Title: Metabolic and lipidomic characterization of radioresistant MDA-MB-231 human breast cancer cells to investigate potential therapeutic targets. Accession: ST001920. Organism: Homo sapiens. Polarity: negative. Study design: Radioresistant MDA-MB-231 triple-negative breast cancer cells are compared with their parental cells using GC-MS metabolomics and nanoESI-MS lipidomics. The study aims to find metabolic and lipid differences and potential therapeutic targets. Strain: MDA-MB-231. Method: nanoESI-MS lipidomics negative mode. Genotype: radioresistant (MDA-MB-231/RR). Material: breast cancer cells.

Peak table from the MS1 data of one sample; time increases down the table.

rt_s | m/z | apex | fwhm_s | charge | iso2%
53 | 632.1 | 5.9e3 | 4 | - | -
53 | 579.2 | 4.3e3 | 9 | - | -
53 | 766.6 | 4.1e3 | 7 | - | -
53 | 1067.9 | 4.0e3 | 4 | 1 | -
53 | 792.5 | 3.8e3 | 5 | - | -
53 | 1042.6 | 3.7e3 | 6 | - | -
53 | 599.7 | 3.5e3 | 4 | - | -
53 | 887.1 | 3.4e3 | 1 | - | -
53 | 909.5 | 3.0e3 | 2 | - | -
53 | 590.1 | 5.9e3 | 5 | - | -
53 | 600.0 | 4.4e3 | 7 | - | -
53 | 746.5 | 3.5e3 | 3 | - | -
53 | 601.1 | 3.0e3 | 8 | - | -
53 | 807.7 | 7.3e3 | 14 | - | -
53 | 790.3 | 5.9e3 | 10 | - | -
53 | 617.0 | 5.1e3 | 10 | - | -
53 | 806.5 | 4.4e3 | 6 | - | -
53 | 819.5 | 4.3e3 | 4 | - | -
53 | 618.2 | 3.7e3 | 7 | 1 | -
53 | 762.2 | 3.6e3 | 11 | - | -
53 | 816.4 | 3.5e3 | 2 | - | -
53 | 642.2 | 3.4e3 | 8 | 1 | -
53 | 569.2 | 3.0e3 | 3 | - | -
53 | 592.1 | 6.6e3 | 3 | - | -
53 | 552.1 | 5.4e3 | 8 | - | -
53 | 1029.0 | 3.1e3 | 2 | - | -
53 | 577.9 | 7.0e3 | 9 | - | -
53 | 758.3 | 4.6e3 | 1 | - | -
53 | 776.4 | 3.2e3 | 4 | - | -
53 | 534.7 | 8.1e3 | 3 | - | -
53 | 577.1 | 3.8e3 | 11 | - | -
53 | 883.6 | 3.3e3 | 4 | 1 | -
53 | 748.6 | 7.1e3 | 6 | - | -
53 | 607.7 | 5.3e3 | 7 | - | -
53 | 806.9 | 5.1e3 | 5 | - | -
53 | 1063.6 | 3.1e3 | 1 | - | -
54 | 561.5 | 6.6e3 | 8 | - | -
54 | 613.1 | 6.0e3 | 4 | - | -
54 | 579.1 | 4.0e3 | 8 | - | -
54 | 819.6 | 3.3e3 | 1 | - | -
54 | 595.3 | 6.4e3 | 4 | - | -
54 | 748.8 | 5.0e3 | 2 | - | -
54 | 1066.4 | 4.9e3 | 4 | - | -
54 | 601.1 | 3.4e3 | 8 | - | -
54 | 864.6 | 3.4e3 | 4 | - | -
54 | 557.4 | 3.3e3 | 3 | - | -
54 | 600.7 | 3.3e3 | 4 | - | -
54 | 819.1 | 3.2e3 | 2 | - | -
54 | 631.5 | 3.0e3 | 4 | - | -
54 | 609.0 | 7.0e3 | 6 | - | -
54 | 759.3 | 5.4e3 | 10 | - | -
54 | 719.6 | 3.7e3 | 2 | - | -
54 | 598.9 | 3.5e3 | 9 | - | -
54 | 604.3 | 3.0e3 | 4 | - | -
54 | 785.3 | 7.8e3 | 6 | - | -
54 | 818.5 | 5.8e3 | 2 | - | -
54 | 511.1 | 4.9e3 | 3 | - | -
54 | 567.1 | 4.8e3 | 5 | - | -
54 | 550.1 | 4.4e3 | 5 | - | -
54 | 537.8 | 4.3e3 | 3 | - | -
54 | 831.4 | 4.2e3 | 7 | 1 | -
54 | 630.2 | 3.4e3 | 5 | - | -
54 | 864.6 | 3.2e3 | 5 | 1 | -
54 | 764.3 | 3.2e3 | 3 | - | -
54 | 835.4 | 3.2e3 | 2 | - | -
54 | 596.2 | 7.2e3 | 3 | - | -
54 | 762.0 | 3.8e3 | 5 | - | -
54 | 834.3 | 3.5e3 | 2 | - | -
54 | 888.6 | 3.3e3 | 5 | - | -
54 | 668.2 | 2.9e3 | 2 | - | -
54 | 576.1 | 5.5e3 | 10 | - | -
54 | 758.9 | 4.3e3 | 6 | - | -
54 | 1040.3 | 3.3e3 | 4 | 1 | -
54 | 1063.2 | 3.3e3 | 5 | - | -
54 | 615.0 | 4.2e3 | 7 | - | -
54 | 552.1 | 3.9e3 | 12 | - | -
54 | 750.5 | 3.8e3 | 9 | - | -
54 | 630.8 | 3.7e3 | 7 | - | -
54 | 792.5 | 3.6e3 | 4 | - | -
55 | 760.6 | 7.9e3 | 7 | - | -
55 | 775.6 | 4.6e3 | 9 | 1 | -
55 | 833.1 | 3.1e3 | 7 | - | -
55 | 790.5 | 5.9e3 | 4 | 1 | -
55 | 539.1 | 5.6e3 | 2 | - | -
55 | 593.3 | 4.3e3 | 6 | - | -
55 | 538.5 | 4.0e3 | 4 | - | -
55 | 774.5 | 3.6e3 | 6 | - | -
55 | 632.5 | 3.6e3 | 4 | - | -
55 | 863.9 | 3.2e3 | 1 | - | -
55 | 844.4 | 3.2e3 | 4 | - | -
55 | 1066.7 | 3.1e3 | 8 | - | -
55 | 616.1 | 8.1e3 | 7 | - | -
55 | 559.1 | 6.5e3 | 8 | - | -
55 | 835.5 | 4.0e3 | 4 | 1 | -
55 | 888.5 | 3.9e3 | 9 | - | -
55 | 749.9 | 3.6e3 | 2 | - | -
55 | 635.0 | 3.0e3 | 7 | - | -
55 | 805.5 | 4.4e3 | 9 | - | -
55 | 597.0 | 4.1e3 | 6 | - | -
55 | 749.6 | 3.8e3 | 4 | - | -
55 | 509.4 | 3.5e3 | 1 | - | -
55 | 767.6 | 2.9e3 | 4 | - | -
55 | 761.6 | 6.0e3 | 4 | 1 | -
55 | 1067.6 | 3.6e3 | 8 | - | -
55 | 588.6 | 3.4e3 | 8 | - | -
55 | 1059.1 | 3.0e3 | 4 | - | -
55 | 616.3 | 7.6e3 | 2 | - | -
55 | 592.2 | 6.8e3 | 9 | - | -
55 | 887.7 | 6.0e3 | 4 | - | -
55 | 557.1 | 4.3e3 | 1 | - | -
55 | 600.2 | 4.0e3 | 6 | - | -
55 | 667.2 | 3.9e3 | 5 | - | -
55 | 722.6 | 3.7e3 | 5 | - | -
55 | 615.7 | 6.7e3 | 2 | - | -
55 | 761.3 | 6.6e3 | 7 | - | -
55 | 818.7 | 4.4e3 | 2 | - | -
55 | 810.0 | 4.1e3 | 7 | - | -
55 | 592.4 | 4.1e3 | 2 | - | -
55 | 1041.6 | 3.6e3 | 8 | - | -
55 | 667.4 | 3.0e3 | 3 | - | -
55 | 583.5 | 6.6e3 | 10 | - | -
55 | 818.3 | 6.1e3 | 9 | 1 | -
55 | 886.7 | 6.0e3 | 2 | - | -
55 | 569.1 | 3.5e3 | 10 | - | -
55 | 861.6 | 3.2e3 | 4 | - | -
55 | 556.3 | 3.1e3 | 1 | - | -
55 | 553.0 | 2.9e3 | 2 | - | -
56 | 509.1 | 4.3e3 | 6 | - | -
56 | 633.0 | 4.0e3 | 10 | - | -
56 | 667.2 | 3.8e3 | 2 | - | -
56 | 1062.7 | 3.6e3 | 4 | - | -
56 | 750.7 | 3.6e3 | 3 | - | -
56 | 693.6 | 3.6e3 | 2 | - | -
56 | 1063.4 | 3.3e3 | 6 | - | -
56 | 1038.4 | 3.1e3 | 8 | - | -
56 | 718.6 | 6.9e3 | 3 | 1 | -
56 | 747.6 | 6.9e3 | 12 | - | -
56 | 536.2 | 6.3e3 | 4 | - | -
56 | 863.7 | 4.9e3 | 9 | - | -
56 | 597.2 | 4.7e3 | 8 | - | -
56 | 666.3 | 4.6e3 | 1 | - | -
56 | 560.6 | 4.3e3 | 3 | - | -
56 | 511.0 | 4.3e3 | 11 | - | -
56 | 863.9 | 4.2e3 | 1 | - | -
56 | 589.1 | 4.0e3 | 12 | - | -
56 | 764.6 | 3.7e3 | 6 | 1 | -
56 | 559.5 | 3.3e3 | 1 | - | -
56 | 1056.3 | 3.1e3 | 3 | - | -
56 | 580.2 | 5.7e3 | 8 | - | -
56 | 578.2 | 6.8e3 | 3 | - | -
56 | 789.6 | 6.7e3 | 6 | - | -
56 | 807.0 | 5.3e3 | 2 | - | -
56 | 591.8 | 4.3e3 | 5 | - | -
56 | 1064.3 | 3.9e3 | 15 | - | -
56 | 861.5 | 3.2e3 | 5 | - | -
56 | 845.5 | 3.2e3 | 6 | - | -
56 | 610.0 | 7.4e3 | 7 | - | -
56 | 613.7 | 5.3e3 | 17 | - | -
56 | 626.1 | 4.3e3 | 5 | - | -
56 | 722.6 | 4.2e3 | 4 | - | -
56 | 540.4 | 3.8e3 | 3 | - | -
56 | 596.8 | 3.4e3 | 2 | - | -
56 | 1068.9 | 3.0e3 | 2 | 1 | -
56 | 508.5 | 3.0e3 | 3 | - | -
56 | 558.7 | 6.8e3 | 6 | - | -
56 | 748.5 | 5.9e3 | 4 | - | -
56 | 631.0 | 4.7e3 | 11 | - | -
56 | 1040.6 | 4.1e3 | 9 | - | -
56 | 833.5 | 3.3e3 | 7 | - | -
56 | 551.4 | 3.2e3 | 7 | - | -
56 | 1072.5 | 3.0e3 | 3 | - | -
57 | 819.4 | 5.1e3 | 4 | - | -
57 | 556.9 | 4.7e3 | 12 | - | -
57 | 783.8 | 4.7e3 | 4 | - | -
57 | 790.4 | 4.5e3 | 2 | 1 | -
57 | 809.9 | 4.1e3 | 16 | - | -
57 | 557.2 | 3.8e3 | 1 | - | -
57 | 628.2 | 3.7e3 | 8 | - | -
57 | 558.0 | 3.5e3 | 5 | - | -
57 | 1013.6 | 3.1e3 | 2 | 1 | -
57 | 764.6 | 3.0e3 | 2 | - | -
57 | 600.3 | 3.0e3 | 1 | - | -
57 | 536.2 | 7.4e3 | 9 | - | -
57 | 608.3 | 7.1e3 | 14 | - | -
57 | 535.6 | 5.9e3 | 3 | - | -
57 | 581.8 | 3.8e3 | 4 | - | -
57 | 1060.3 | 3.1e3 | 5 | - | -
57 | 561.1 | 8.0e3 | 9 | - | -
57 | 808.2 | 7.6e3 | 11 | - | -
57 | 632.1 | 4.5e3 | 10 | - | -
57 | 591.3 | 4.0e3 | 7 | - | -
57 | 540.2 | 3.7e3 | 7 | - | -
57 | 721.6 | 3.2e3 | 4 | - | -
57 | 832.8 | 3.1e3 | 3 | - | -
57 | 581.2 | 4.5e3 | 11 | - | -
57 | 600.0 | 4.5e3 | 6 | - | -
57 | 534.1 | 4.1e3 | 4 | - | -
57 | 1041.8 | 3.6e3 | 10 | - | -
57 | 1032.7 | 3.3e3 | 3 | - | -
57 | 654.3 | 3.0e3 | 4 | - | -
